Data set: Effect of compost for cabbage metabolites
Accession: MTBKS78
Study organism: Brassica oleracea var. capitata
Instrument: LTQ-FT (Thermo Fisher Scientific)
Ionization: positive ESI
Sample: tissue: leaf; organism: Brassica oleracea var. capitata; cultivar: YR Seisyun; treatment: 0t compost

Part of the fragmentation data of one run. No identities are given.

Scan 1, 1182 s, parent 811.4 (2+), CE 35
666.1 11
680.1 43
681.0 6
722.6 11
736.6 100
737.6 14
788.5 11
794.0 6
1164.5 12
1165.6 13

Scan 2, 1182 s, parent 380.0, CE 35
312.0 100

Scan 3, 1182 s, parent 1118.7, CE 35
439.2 45
645.0 39
784.0 56
818.5 67
840.0 37
857.1 35
989.6 50
1014.6 48
1044.7 42
1084.3 100

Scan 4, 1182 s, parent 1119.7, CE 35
659.7 7
665.4 25
779.4 12
819.1 27
943.6 31
1002.6 20
1057.5 100
1075.4 13

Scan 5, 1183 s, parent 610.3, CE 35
195.1 17
365.2 13
368.1 11
397.2 100
398.2 29
436.2 14
448.2 99
449.2 26
577.3 23
578.3 11

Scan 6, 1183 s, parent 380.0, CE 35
311.9 100

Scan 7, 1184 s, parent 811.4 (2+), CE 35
666.2 12
679.7 16
680.3 32
681.1 12
722.8 11
736.7 100
737.5 25
788.3 20
1164.6 11
1165.6 15

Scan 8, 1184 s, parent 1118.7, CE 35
563.1 9
836.1 9
899.0 33
988.4 56
994.1 18
1019.9 35
1056.8 100
1080.9 35
1100.2 53
1104.4 23

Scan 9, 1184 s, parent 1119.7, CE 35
356.4 38
525.3 22
727.9 28
767.4 10
857.2 37
987.5 35
1050.5 11
1067.7 100

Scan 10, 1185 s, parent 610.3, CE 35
195.2 15
365.2 13
368.2 12
397.2 100
398.3 27
436.1 13
448.2 97
449.2 25
577.3 19
578.3 9

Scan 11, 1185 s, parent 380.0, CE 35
312.0 100

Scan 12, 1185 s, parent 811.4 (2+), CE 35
666.6 9
679.8 21
680.5 37
736.6 100
737.5 14
788.1 14
793.6 10
1065.6 8
1164.6 14
1165.6 15

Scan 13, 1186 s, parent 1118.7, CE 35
442.3 50
948.9 82
996.6 100
1101.2 14

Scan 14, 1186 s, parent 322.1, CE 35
146.1 100
276.1 11
286.1 7
304.1 24

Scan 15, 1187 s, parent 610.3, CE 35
195.1 14
365.2 15
368.2 10
397.2 91
398.3 34
436.1 14
448.2 100
449.2 32
577.3 21
578.4 11

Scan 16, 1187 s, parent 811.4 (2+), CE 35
666.5 8
680.1 50
681.0 8
722.7 11
736.7 100
737.5 16
787.8 8
788.5 12
1164.5 14
1165.5 10

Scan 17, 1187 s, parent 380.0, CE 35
311.9 100

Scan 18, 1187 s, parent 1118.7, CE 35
365.2 32
648.3 36
902.6 13
941.2 30
975.1 100
1098.1 25

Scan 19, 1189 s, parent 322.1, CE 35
146.1 100
276.1 12
286.1 5
304.1 26

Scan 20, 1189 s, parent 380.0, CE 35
312.0 100

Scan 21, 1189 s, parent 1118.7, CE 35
622.1 12
727.3 19
876.1 18
962.5 100
1013.5 85
1020.7 33
1073.1 22

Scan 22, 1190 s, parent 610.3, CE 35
195.1 15
365.3 14
368.2 12
397.3 100
398.3 32
436.2 13
448.2 96
449.2 29
577.3 21
578.3 12

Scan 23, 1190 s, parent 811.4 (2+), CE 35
666.2 13
680.1 50
681.0 10
722.7 12
736.6 100
737.5 14
788.2 18
1065.5 9
1164.6 14
1165.6 10

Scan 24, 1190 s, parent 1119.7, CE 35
700.9 66
705.0 38
956.9 14
966.9 22
968.2 100

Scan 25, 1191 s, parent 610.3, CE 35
195.1 16
365.2 12
368.2 12
397.3 99
398.4 28
436.2 15
448.2 100
449.3 29
577.3 23
578.3 10

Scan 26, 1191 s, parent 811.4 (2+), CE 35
666.1 11
680.2 45
681.0 10
722.6 12
736.7 100
737.5 18
788.5 21
793.7 9
1164.5 14
1165.5 12

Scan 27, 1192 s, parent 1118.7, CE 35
509.5 10
920.1 37
1054.1 21
1076.1 100
1076.9 72
1096.0 96

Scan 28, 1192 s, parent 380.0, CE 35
311.9 100

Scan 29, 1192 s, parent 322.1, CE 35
146.1 100
276.1 11
286.1 6
304.1 25

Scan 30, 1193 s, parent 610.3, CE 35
195.1 15
365.2 12
368.2 13
397.2 100
398.2 26
436.2 14
448.2 100
449.2 26
577.3 23
578.4 8

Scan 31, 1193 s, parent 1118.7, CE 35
339.1 24
648.5 29
760.4 61
781.1 100
922.7 32
948.9 53

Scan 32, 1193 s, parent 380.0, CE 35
311.9 100

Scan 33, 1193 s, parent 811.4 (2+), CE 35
666.1 10
679.8 25
680.5 33
722.7 13
736.6 100
737.5 19
788.1 23
1164.6 17
1165.5 11
1221.5 7

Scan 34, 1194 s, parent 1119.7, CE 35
387.4 24
810.5 21
830.0 68
986.7 100
990.5 10
1070.9 19

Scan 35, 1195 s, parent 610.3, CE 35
195.1 15
365.2 13
368.1 10
397.2 96
398.2 30
436.2 13
448.2 100
449.2 30
577.3 20
578.4 10

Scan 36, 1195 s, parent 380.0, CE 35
311.9 100

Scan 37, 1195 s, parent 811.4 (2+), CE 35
666.1 12
680.2 44
680.8 14
722.8 12
736.7 100
737.5 25
788.2 17
794.0 7
1164.5 11
1165.6 12

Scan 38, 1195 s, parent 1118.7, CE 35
577.2 100
896.9 35
1008.3 24
1082.1 32

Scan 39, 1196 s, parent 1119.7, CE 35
988.0 100
1055.3 23
1059.5 94
1075.5 60
1102.1 38

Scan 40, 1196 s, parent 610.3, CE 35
195.1 14
365.2 11
368.2 11
397.2 100
398.3 29
436.1 15
448.2 98
449.2 27
577.3 21
578.3 9

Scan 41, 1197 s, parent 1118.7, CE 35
481.1 11
554.1 24
634.6 30
896.0 39
930.5 100
984.6 24
1058.0 32
1061.6 12
1089.4 13
1100.6 16

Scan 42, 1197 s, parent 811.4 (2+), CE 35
666.1 10
679.8 15
680.5 31
722.6 10
736.6 100
737.5 20
788.5 17
793.4 9
1164.5 11
1165.5 13

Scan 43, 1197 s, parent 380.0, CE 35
311.9 100

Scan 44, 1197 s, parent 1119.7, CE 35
312.3 22
542.2 42
712.2 28
811.0 100
847.4 29
947.5 74
968.6 77
987.2 44
1087.4 23
1100.6 61

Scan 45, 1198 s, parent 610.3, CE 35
195.1 15
365.3 12
368.2 11
397.3 100
398.3 26
436.2 14
448.2 97
449.3 26
577.3 23
578.4 8

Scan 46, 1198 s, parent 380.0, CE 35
311.9 100

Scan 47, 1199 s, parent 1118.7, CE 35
649.7 20
920.0 32
924.3 34
953.8 34
1020.6 54
1100.1 100

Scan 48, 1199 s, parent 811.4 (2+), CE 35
666.2 12
680.2 50
681.0 11
723.0 13
736.7 100
737.4 22
788.6 14
794.1 7
1164.6 12
1165.6 15

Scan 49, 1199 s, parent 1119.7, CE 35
566.4 89
584.5 31
828.7 31
893.6 62
910.9 19
919.9 23
965.4 100

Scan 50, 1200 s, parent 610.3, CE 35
195.1 14
365.2 12
368.1 10
397.2 100
398.2 28
436.2 14
448.2 99
449.2 26
577.3 26
578.3 10

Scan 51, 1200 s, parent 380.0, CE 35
312.0 100

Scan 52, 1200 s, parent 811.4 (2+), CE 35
666.5 9
680.2 46
680.9 10
723.1 12
736.7 100
737.5 21
788.2 16
793.7 9
1164.5 11
1165.6 20

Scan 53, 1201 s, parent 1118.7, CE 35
648.7 93
918.3 100
1001.2 28
1046.5 71
1100.4 25

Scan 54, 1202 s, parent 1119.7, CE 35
636.4 100
649.7 18
921.1 12
923.8 13
957.1 68
987.2 48
1039.5 17
1084.6 24
1087.1 57

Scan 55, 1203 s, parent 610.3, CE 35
195.1 17
365.2 12
368.2 9
397.3 100
398.3 34
436.1 17
448.2 99
449.3 30
577.2 25
578.3 11

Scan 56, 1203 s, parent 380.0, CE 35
311.9 100

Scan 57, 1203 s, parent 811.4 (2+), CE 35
666.2 11
680.2 48
681.0 11
722.7 13
736.6 100
737.5 21
788.2 20
793.9 7
1164.6 12
1165.6 10

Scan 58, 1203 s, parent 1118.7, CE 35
487.2 29
817.3 17
822.2 46
854.5 25
986.2 65
1076.8 35
1079.1 100

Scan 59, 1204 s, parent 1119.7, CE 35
577.9 26
688.6 27
721.2 24
891.4 44
914.6 30
957.5 12
962.8 65
990.5 100
1068.7 27
1087.0 92

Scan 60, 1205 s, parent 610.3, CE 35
195.1 14
365.2 11
368.1 11
397.3 100
398.3 35
436.2 15
448.2 97
449.3 37
577.3 22
578.3 11

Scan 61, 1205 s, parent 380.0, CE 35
311.9 100

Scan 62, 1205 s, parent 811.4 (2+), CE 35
666.2 13
679.8 24
680.5 39
722.8 14
736.6 100
737.5 24
788.2 20
793.6 7
1164.5 15
1165.5 15

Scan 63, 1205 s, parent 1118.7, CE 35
520.6 44
607.1 27
625.1 63
771.3 47
956.1 80
1060.7 34
1076.5 75
1082.0 21
1086.5 16
1100.8 100

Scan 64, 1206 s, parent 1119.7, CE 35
542.6 14
785.3 49
926.5 46
1036.6 100

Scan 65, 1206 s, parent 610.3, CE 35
195.1 16
236.1 8
365.3 13
368.2 12
397.3 100
398.3 21
436.2 13
448.3 100
449.2 21
577.3 21

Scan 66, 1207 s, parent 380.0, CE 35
311.9 100

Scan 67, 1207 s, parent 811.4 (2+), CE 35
666.2 10
680.2 44
680.9 7
722.7 12
736.9 100
788.3 13
793.7 6
1066.5 6
1164.6 10
1165.5 13

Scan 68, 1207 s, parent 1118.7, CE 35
666.9 3
793.7 4
822.0 15
840.2 9
956.2 15
1002.3 5
1026.4 3
1085.2 100
1087.1 27

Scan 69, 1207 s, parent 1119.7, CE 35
654.5 19
668.1 14
806.6 100
850.3 25
939.7 41
948.6 19
963.0 53
1091.7 77

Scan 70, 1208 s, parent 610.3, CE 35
195.1 14
365.2 11
368.1 12
397.2 97
398.2 32
436.2 14
448.2 100
449.2 27
577.3 24
578.4 9

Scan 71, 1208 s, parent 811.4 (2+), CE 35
666.6 7
680.1 42
681.1 7
722.7 10
736.6 100
737.5 11
788.1 14
793.2 6
1164.5 15
1165.6 11

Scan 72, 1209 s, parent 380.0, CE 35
311.9 100

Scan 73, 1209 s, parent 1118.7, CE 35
456.4 16
588.8 42
697.5 35
743.4 53
767.6 17
956.8 70
1031.2 66
1054.7 25
1080.0 40
1100.6 100

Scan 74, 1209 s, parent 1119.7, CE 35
786.6 19
909.3 4
957.5 20
988.6 100
1005.4 12
1045.5 19
1101.2 7

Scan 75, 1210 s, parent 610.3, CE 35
195.1 14
365.3 12
368.2 11
397.3 99
398.3 22
436.2 15
448.2 100
449.2 22
577.2 23
578.3 10

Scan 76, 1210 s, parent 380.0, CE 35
311.9 100

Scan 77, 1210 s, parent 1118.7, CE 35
515.3 10
954.1 18
956.5 6
1086.0 5
1100.3 9
1101.6 100

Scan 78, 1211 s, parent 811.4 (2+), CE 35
666.5 7
680.1 44
722.7 10
736.7 100
737.5 19
788.2 19
793.7 7
1164.6 13
1165.6 11
1222.5 6

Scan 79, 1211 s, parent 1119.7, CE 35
889.1 83
896.6 34
952.5 100
990.5 66
993.2 19

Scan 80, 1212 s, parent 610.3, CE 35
195.1 15
365.2 11
368.3 11
397.2 100
398.3 27
436.1 13
448.2 99
449.3 24
577.3 21
578.4 9

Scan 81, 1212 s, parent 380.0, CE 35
311.9 100

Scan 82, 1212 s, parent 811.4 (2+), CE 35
666.6 8
680.1 39
681.0 9
722.6 13
736.6 100
737.5 20
788.2 16
789.0 7
1164.5 14
1165.5 12

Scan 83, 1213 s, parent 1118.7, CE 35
527.3 64
738.4 37
740.5 100

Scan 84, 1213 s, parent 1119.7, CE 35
828.0 33
899.7 14
919.9 44
957.5 26
971.6 49
1059.8 5
1075.7 31
1086.6 100
1091.3 14
1105.9 85

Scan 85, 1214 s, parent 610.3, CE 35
195.1 15
365.3 9
368.1 11
397.2 100
398.2 27
436.2 15
448.3 99
449.3 24
577.3 21
578.3 8

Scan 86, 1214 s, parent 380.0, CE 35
311.9 100

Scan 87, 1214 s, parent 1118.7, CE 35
721.4 94
750.7 100
760.4 13
907.5 40
1096.2 70

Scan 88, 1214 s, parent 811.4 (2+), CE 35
666.3 15
680.1 48
680.8 16
722.7 14
736.3 29
737.0 100
788.2 17
789.0 9
1164.6 13
1165.6 18

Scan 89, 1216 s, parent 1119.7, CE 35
611.0 38
655.3 100
722.2 40
777.1 40
811.1 26
816.4 56
921.9 47
957.9 55
1049.4 38
1087.7 43

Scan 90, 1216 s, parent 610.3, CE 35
195.2 13
365.2 10
368.2 12
397.2 100
398.2 35
436.2 14
448.2 94
449.3 34
577.3 23
578.4 13

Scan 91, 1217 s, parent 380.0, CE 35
312.0 100

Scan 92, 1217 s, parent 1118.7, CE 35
681.6 45
765.2 20
956.1 17
1024.3 100
1036.0 57
1049.0 95
1068.4 26
1075.5 27
1092.5 74
1100.4 31

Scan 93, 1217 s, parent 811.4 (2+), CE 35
666.2 14
679.8 27
680.5 44
722.8 14
736.3 40
737.0 100
788.3 23
793.3 9
1164.6 17
1165.6 18

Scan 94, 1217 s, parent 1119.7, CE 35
611.2 17
620.2 11
759.5 24
828.5 8
862.0 14
887.5 35
955.2 13
971.5 12
1061.5 13
1097.6 100

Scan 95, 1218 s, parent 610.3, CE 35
195.1 13
365.2 12
368.2 10
397.3 95
398.3 27
436.1 14
448.2 100
449.2 25
577.3 22
578.3 8

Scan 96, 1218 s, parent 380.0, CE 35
311.9 100

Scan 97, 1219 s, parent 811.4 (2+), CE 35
666.6 9
680.1 56
680.9 10
722.4 9
723.1 9
736.6 100
737.5 22
788.1 23
1164.5 18
1165.6 12

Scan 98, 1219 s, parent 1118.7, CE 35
586.3 3
665.9 6
785.6 12
895.7 4
982.6 17
1024.9 11
1052.0 27
1054.8 8
1091.4 100

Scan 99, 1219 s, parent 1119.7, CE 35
551.1 15
687.9 21
939.3 38
941.0 100
973.1 23
1027.6 43
1069.4 56
1087.0 69
1091.7 47
1100.9 44

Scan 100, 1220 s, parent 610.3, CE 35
195.1 14
365.2 11
368.2 11
397.3 100
398.4 24
436.1 13
448.3 97
449.2 23
577.3 24
578.3 10
